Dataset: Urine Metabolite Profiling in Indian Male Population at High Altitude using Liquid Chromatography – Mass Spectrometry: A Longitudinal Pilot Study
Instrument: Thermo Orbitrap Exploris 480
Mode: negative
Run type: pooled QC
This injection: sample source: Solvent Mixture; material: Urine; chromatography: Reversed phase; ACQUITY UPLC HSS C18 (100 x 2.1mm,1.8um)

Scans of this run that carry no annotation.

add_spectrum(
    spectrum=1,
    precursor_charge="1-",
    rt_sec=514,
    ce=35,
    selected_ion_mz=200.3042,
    mz=[79.8789,87.0449,87.9378,93.9641,139.1125,158.1182,161.1401,162.8385,163.8390,164.8356,178.8043],
    intensity=[10,25,10,11,20,27,11,999,26,983,11]
)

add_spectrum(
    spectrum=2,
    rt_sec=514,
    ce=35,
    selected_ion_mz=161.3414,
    mz=[57.0342,59.0137,99.0448,101.0240,125.8729],
    intensity=[501,786,999,404,513]
)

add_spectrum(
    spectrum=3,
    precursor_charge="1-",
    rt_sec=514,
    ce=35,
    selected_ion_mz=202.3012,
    mz=[73.0115,127.8694,164.8356,165.8362,166.8327],
    intensity=[35,11,999,18,274]
)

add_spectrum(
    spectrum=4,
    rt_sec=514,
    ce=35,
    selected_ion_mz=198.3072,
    mz=[74.0244,155.1073,160.8415,162.8385,163.8393],
    intensity=[31,16,350,999,15]
)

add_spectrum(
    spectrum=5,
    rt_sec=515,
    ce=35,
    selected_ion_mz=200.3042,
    mz=[57.0343,87.0449,128.8756,139.1123,155.1074,158.1181,162.8385,163.8396,164.8355,165.8360],
    intensity=[12,24,12,21,17,34,999,15,856,27]
)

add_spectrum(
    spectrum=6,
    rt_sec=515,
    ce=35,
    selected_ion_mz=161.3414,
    mz=[51.9088,57.0344,59.0136,99.0449,101.0241],
    intensity=[342,450,998,999,707]
)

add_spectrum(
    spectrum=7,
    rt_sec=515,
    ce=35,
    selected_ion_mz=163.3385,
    mz=[118.9921,119.0499,120.0452,136.0400,159.1588],
    intensity=[999,729,968,512,504]
)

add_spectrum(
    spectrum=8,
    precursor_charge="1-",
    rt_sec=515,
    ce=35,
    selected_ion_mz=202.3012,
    mz=[59.0136,73.0115,123.0445,164.8356,165.8363,166.8326],
    intensity=[14,19,18,999,17,336]
)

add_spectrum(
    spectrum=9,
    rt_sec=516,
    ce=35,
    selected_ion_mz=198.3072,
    mz=[74.0244,155.1073,160.8415,162.8385,163.8386],
    intensity=[12,13,394,999,22]
)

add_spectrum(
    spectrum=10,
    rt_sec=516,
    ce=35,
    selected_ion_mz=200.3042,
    mz=[50.0265,87.0449,139.1122,158.1179,162.8385,163.8393,164.8355,165.8360],
    intensity=[10,20,18,31,999,20,921,22]
)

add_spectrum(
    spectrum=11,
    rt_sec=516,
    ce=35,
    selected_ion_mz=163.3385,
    mz=[78.9158,118.9922,119.0498,120.0451],
    intensity=[523,999,840,784]
)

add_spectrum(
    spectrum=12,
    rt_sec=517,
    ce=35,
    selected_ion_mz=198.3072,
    mz=[74.0245,155.1075,160.8416,162.8385,163.8387],
    intensity=[17,18,362,999,27]
)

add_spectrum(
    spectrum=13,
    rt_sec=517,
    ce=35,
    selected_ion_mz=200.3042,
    mz=[87.0448,111.9303,158.1181,162.8385,163.8394,164.8355,165.8354],
    intensity=[31,13,41,999,25,933,15]
)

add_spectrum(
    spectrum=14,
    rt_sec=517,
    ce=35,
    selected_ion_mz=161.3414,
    mz=[57.0343,59.0137,99.0448,131.0338],
    intensity=[724,922,999,473]
)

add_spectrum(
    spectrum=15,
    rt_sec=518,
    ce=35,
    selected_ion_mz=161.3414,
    mz=[50.0015,50.0642,54.0350,57.0344,59.0136,71.0136,77.9116,99.0447,101.0243,125.8726],
    intensity=[480,485,452,932,999,846,542,982,705,831]
)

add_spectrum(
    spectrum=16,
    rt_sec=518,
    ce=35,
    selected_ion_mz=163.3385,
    mz=[52.0620,118.9924,119.0498,120.0452,128.8325,136.9171],
    intensity=[475,999,955,734,512,549]
)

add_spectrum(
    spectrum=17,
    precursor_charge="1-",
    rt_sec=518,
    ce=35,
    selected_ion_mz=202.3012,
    mz=[59.0137,73.0115,164.8356,165.8355,166.8326],
    intensity=[11,21,999,17,301]
)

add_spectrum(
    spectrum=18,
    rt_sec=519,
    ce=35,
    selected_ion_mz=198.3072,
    mz=[74.0245,160.8416,162.8385,163.8387],
    intensity=[18,345,999,23]
)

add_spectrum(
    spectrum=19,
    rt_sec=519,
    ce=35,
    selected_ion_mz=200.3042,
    mz=[87.0448,90.8935,99.0449,158.1175,162.8386,163.8394,164.8356,176.8627],
    intensity=[31,11,12,23,999,21,858,12]
)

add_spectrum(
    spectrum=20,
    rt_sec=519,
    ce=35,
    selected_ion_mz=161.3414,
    mz=[57.0344,59.0136,73.0292,78.9497,99.0449,101.0240,119.9440,122.0041,125.8730,126.1468,131.0345],
    intensity=[879,879,565,443,858,827,491,475,999,462,674]
)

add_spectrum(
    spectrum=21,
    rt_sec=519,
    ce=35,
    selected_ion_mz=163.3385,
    mz=[53.0693,118.9920,119.0497,120.0453,136.8596],
    intensity=[513,999,941,616,587]
)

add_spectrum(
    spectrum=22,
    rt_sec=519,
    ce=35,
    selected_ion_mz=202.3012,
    mz=[73.0114,164.8356,165.8360,166.8326],
    intensity=[19,999,31,319]
)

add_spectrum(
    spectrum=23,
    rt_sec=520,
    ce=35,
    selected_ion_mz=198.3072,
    mz=[74.0245,137.0965,155.1072,160.8416,162.8385,163.8383],
    intensity=[18,12,14,406,999,10]
)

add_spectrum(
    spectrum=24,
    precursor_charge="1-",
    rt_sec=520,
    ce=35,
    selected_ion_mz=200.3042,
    mz=[54.9803,55.9588,57.0345,61.0327,78.8727,87.0447,113.0604,139.1122,158.1187,162.8386,163.8393,164.8356,165.8362,167.1508,169.1819],
    intensity=[12,12,21,11,11,28,19,15,14,999,26,925,18,11,11]
)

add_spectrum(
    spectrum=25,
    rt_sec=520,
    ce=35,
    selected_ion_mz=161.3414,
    mz=[57.0344,59.0136,82.0733,85.0290,99.0447,101.0240,125.8728,145.8097],
    intensity=[363,506,369,402,686,999,671,396]
)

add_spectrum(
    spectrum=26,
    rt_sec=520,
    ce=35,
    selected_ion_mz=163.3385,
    mz=[67.9772,107.1403,118.9922,120.0452,145.0559,151.8687,159.0167,159.0916],
    intensity=[685,702,999,995,660,682,632,655]
)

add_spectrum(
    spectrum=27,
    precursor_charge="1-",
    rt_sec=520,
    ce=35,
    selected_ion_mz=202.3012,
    mz=[59.0137,73.0116,123.0448,164.8356,165.8360,166.8326],
    intensity=[11,12,10,999,24,317]
)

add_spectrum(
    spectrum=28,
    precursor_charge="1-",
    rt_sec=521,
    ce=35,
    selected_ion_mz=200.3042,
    mz=[54.8925,54.9520,65.0342,80.9531,87.0449,113.0607,139.1125,141.0539,158.1184,158.9639,159.0997,162.8386,163.8390,164.8356],
    intensity=[12,14,11,11,21,15,15,11,22,14,13,999,13,978]
)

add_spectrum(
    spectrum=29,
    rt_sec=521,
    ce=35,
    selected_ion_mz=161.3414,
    mz=[57.0345,59.0137,89.1218,99.0448,125.8728],
    intensity=[585,999,347,535,565]
)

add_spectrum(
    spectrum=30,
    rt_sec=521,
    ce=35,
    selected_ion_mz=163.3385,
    mz=[55.0416,118.9923,120.0449,127.8698],
    intensity=[617,999,841,673]
)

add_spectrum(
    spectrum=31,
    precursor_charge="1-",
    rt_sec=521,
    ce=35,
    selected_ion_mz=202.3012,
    mz=[59.0137,73.0115,123.0445,164.8356,165.8360,166.8327],
    intensity=[11,19,11,999,24,268]
)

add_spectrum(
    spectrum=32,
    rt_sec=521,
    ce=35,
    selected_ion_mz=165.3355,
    mz=[59.0136,71.0136,71.0462,85.0290,86.0326,89.0240,101.0242,120.0216,121.0292,127.8699,136.9323,147.0442,147.0657,158.9803],
    intensity=[854,794,289,413,284,999,478,309,867,303,733,740,350,369]
)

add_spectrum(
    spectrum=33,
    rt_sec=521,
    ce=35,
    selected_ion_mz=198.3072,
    mz=[155.1070,160.8416,162.8385,163.8387],
    intensity=[16,404,999,12]
)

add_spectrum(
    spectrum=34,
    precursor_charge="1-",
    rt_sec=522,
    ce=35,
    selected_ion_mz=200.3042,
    mz=[57.0324,65.0865,67.9091,87.0448,105.9452,148.9690,158.1180,159.1058,162.8386,163.8390,164.8356,165.8359],
    intensity=[15,12,11,27,12,10,41,14,999,23,939,16]
)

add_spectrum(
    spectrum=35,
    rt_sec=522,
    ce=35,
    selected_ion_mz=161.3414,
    mz=[57.0343,59.0137,66.0116,99.0448,101.0240,125.8729],
    intensity=[782,541,407,999,584,493]
)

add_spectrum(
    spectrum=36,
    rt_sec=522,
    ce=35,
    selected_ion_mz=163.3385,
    mz=[114.1256,119.0498,120.0452,125.8729,127.8696,159.1148],
    intensity=[499,670,999,737,752,578]
)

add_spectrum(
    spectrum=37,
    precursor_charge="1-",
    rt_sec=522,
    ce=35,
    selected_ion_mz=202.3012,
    mz=[73.0114,164.8356,165.8361,166.8327],
    intensity=[16,999,18,291]
)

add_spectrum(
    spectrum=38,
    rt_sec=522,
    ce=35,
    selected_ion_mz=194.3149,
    mz=[93.0342,100.0036,150.0556,151.0591,151.0762,158.8462,160.8416,166.0618],
    intensity=[45,35,183,13,14,999,95,19]
)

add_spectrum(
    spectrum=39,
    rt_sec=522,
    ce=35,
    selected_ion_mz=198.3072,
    mz=[74.0244,160.8415,162.8385,163.8392],
    intensity=[16,379,999,19]
)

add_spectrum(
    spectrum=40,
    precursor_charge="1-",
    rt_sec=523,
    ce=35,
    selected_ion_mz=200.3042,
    mz=[53.0154,69.9193,86.9290,87.0448,139.1126,141.0944,157.1230,158.1180,159.1987,162.8386,163.8387,164.8356,165.8359],
    intensity=[11,10,11,15,29,11,10,21,11,999,13,886,16]
)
